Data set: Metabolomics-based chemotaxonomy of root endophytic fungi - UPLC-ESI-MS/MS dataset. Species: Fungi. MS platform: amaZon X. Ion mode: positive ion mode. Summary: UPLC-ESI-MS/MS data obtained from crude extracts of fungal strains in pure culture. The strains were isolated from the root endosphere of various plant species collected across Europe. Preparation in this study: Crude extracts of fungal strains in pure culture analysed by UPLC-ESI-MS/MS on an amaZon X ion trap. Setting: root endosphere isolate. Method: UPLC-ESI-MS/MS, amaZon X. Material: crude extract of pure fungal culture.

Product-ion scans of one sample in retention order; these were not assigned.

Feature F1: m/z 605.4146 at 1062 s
247.183	69
265.208	68
349.254	48
471.304	72
557.999	47
561.295	49
563.070	63
563.959	54
565.483	81
573.179	46
583.210	72
584.669	59
586.104	87
586.448	85
587.516	76
588.161	55
588.964	54
589.311	48
591.643	85
594.485	61
595.802	57
603.350	100

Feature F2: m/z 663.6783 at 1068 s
495.252	15
496.270	4
523.384	3
551.270	59
552.295	34
553.277	6
606.752	3
607.286	100
608.288	38
609.368	6
617.445	2
621.125	3
623.037	4
643.453	3
646.316	2
647.329	4

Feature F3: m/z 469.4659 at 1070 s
283.100	37
335.230	38
337.111	52
339.135	100
341.261	41
361.099	35
385.225	32
386.688	34
391.171	39
391.742	45
406.960	32
428.375	35
434.337	54
434.831	64
447.982	54
449.335	50
449.831	39
450.328	98
451.294	57
454.749	36
465.719	34
467.336	48

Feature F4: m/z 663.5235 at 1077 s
495.234	12
496.287	4
551.232	58
552.243	21
553.192	3
607.277	100
608.278	30
609.240	2
623.328	3
647.383	4

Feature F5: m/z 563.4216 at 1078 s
250.107	40
294.185	44
467.241	51
520.492	36
520.864	36
521.720	58
523.709	72
539.447	36
540.249	53
540.768	40
541.491	45
541.761	80
542.346	35
543.473	37
543.957	49
544.688	52
545.056	49
545.514	56
545.930	37
546.259	53
546.894	100
560.811	53

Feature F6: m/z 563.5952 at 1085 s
313.186	50
465.060	61
484.187	69
484.943	38
503.091	54
504.195	61
517.113	42
520.484	39
520.766	50
521.123	37
540.132	36
541.334	48
541.837	79
542.692	100
545.253	55
546.031	52
546.382	47
547.539	39
550.307	43
553.604	36
554.840	72
559.368	53

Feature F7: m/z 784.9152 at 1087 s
501.270	42
502.242	41
527.235	36
535.303	37
645.802	45
656.302	41
685.457	100
700.387	48
705.997	39
719.399	56
721.804	37
724.439	43
725.298	52
737.916	62
738.865	35
744.266	55
745.246	39
753.897	68
754.618	49
763.254	43
765.557	44
776.116	36

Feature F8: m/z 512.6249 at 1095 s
465.946	80
472.708	60
473.296	75
473.673	76
474.442	62
475.468	63
484.680	67
486.149	63
488.132	56
490.488	64
491.867	83
492.247	100
492.481	94
494.009	65
494.902	56
495.302	79
495.582	58
503.748	55
504.366	60
505.364	72
506.046	80
507.615	61

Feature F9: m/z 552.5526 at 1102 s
359.885	13
361.886	100
362.938	18
471.674	13
472.773	11
474.061	12
474.488	7
490.790	10
490.996	7
491.338	11
491.692	13
492.072	19
492.387	9
492.679	12
493.008	9
493.524	7
494.183	7
494.929	6
522.334	7
523.116	10
523.410	13
523.799	7

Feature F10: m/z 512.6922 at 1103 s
424.399	32
455.204	41
465.961	100
471.673	48
473.067	29
476.257	38
484.697	68
485.193	30
485.753	94
486.375	48
487.337	83
487.589	29
490.907	49
491.875	30
492.377	30
492.746	52
493.493	53
494.038	47
495.318	49
495.689	34
505.569	31
506.595	41

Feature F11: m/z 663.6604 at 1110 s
473.019	2
495.218	14
497.148	3
543.287	2
551.269	58
552.248	20
591.331	3
607.298	100
607.901	3
608.294	36
609.253	7
616.433	2
624.552	2
647.298	20
648.324	10
654.804	2
660.934	2

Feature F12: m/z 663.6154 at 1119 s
459.241	2
495.215	17
496.200	7
550.792	2
551.258	55
551.829	4
552.262	28
553.277	4
569.955	3
607.303	100
608.312	37
609.289	5
617.498	3
619.149	3
647.344	24
648.341	12

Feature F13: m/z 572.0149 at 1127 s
480.558	7
511.697	7
512.686	100
513.193	7
513.668	46
514.424	8
525.094	5
525.765	5
526.707	7
530.671	8
531.280	10
531.608	7
531.903	6
532.260	6
532.651	10
533.140	14
534.042	6
534.643	12
535.090	6
549.536	9
552.722	27
553.652	11

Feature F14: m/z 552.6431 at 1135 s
359.857	9
361.875	100
362.870	14
472.482	12
473.018	16
473.379	8
473.704	9
474.235	12
489.579	9
491.247	16
491.656	13
492.590	27
493.044	10
493.235	15
493.667	10
494.717	12
494.995	12
496.345	9
505.798	11
522.858	12
523.433	16
523.673	11

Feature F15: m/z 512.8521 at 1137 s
465.952	100
471.671	41
473.034	35
474.660	52
482.337	40
484.666	48
485.497	58
486.180	44
487.252	38
488.015	54
490.544	52
490.901	47
491.417	45
491.885	38
492.196	66
493.515	41
494.052	59
494.735	72
496.538	40
504.400	49
505.968	65
507.735	36

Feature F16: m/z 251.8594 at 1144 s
126.122	100
139.116	15
144.923	4
152.039	5
152.991	16
153.202	3
163.108	7
167.022	5
180.010	35
181.115	15
192.146	3
205.985	2
207.104	9
214.115	4
216.084	8
221.008	34
232.207	84
233.079	25
234.241	22

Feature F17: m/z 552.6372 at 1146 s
199.865	19
335.241	17
361.968	100
362.772	30
363.834	22
377.803	11
419.742	13
471.209	10
473.397	19
474.834	13
476.815	10
489.867	15
492.059	36
493.030	29
495.016	59
506.203	25
509.209	10
517.069	11
523.956	10
524.709	38
531.803	15
541.460	27

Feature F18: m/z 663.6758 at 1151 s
476.398	2
495.242	16
495.992	4
515.210	3
551.165	42
551.350	10
552.248	30
552.456	3
553.211	4
553.648	3
607.289	100
607.858	5
608.349	29
609.250	6
615.647	2
625.325	2
636.085	3
647.337	4
660.335	3

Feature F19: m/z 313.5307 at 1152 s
103.070	68
109.107	35
111.084	18
135.022	24
137.116	37
145.021	26
151.053	36
153.120	10
157.115	25
231.053	45
240.241	20
244.770	20
257.193	100
258.145	9
277.084	25
278.209	20
285.944	11
289.709	20
291.116	36
291.991	28
294.741	15
297.302	12

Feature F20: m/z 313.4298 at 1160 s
110.110	8
111.053	29
123.107	82
139.084	25
149.052	15
172.146	14
173.209	69
201.178	39
221.084	22
239.052	15
256.846	100
257.204	42
258.182	13
273.866	15
279.114	9
289.278	14
294.022	38
296.364	12
297.210	92
302.338	56

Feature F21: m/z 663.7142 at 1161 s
481.492	2
495.215	21
496.203	5
551.261	58
551.916	3
552.249	14
552.400	3
553.228	4
599.866	4
603.897	9
607.283	100
608.278	29
608.455	5
609.014	5
609.237	5
609.517	2
618.899	4
654.366	2
661.773	6

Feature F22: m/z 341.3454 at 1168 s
109.114	29
123.146	27
150.990	62
200.928	52
213.928	15
215.245	52
242.958	29
265.135	5
266.990	65
267.710	67
270.961	43
284.235	96
301.053	73
317.897	100
323.792	5
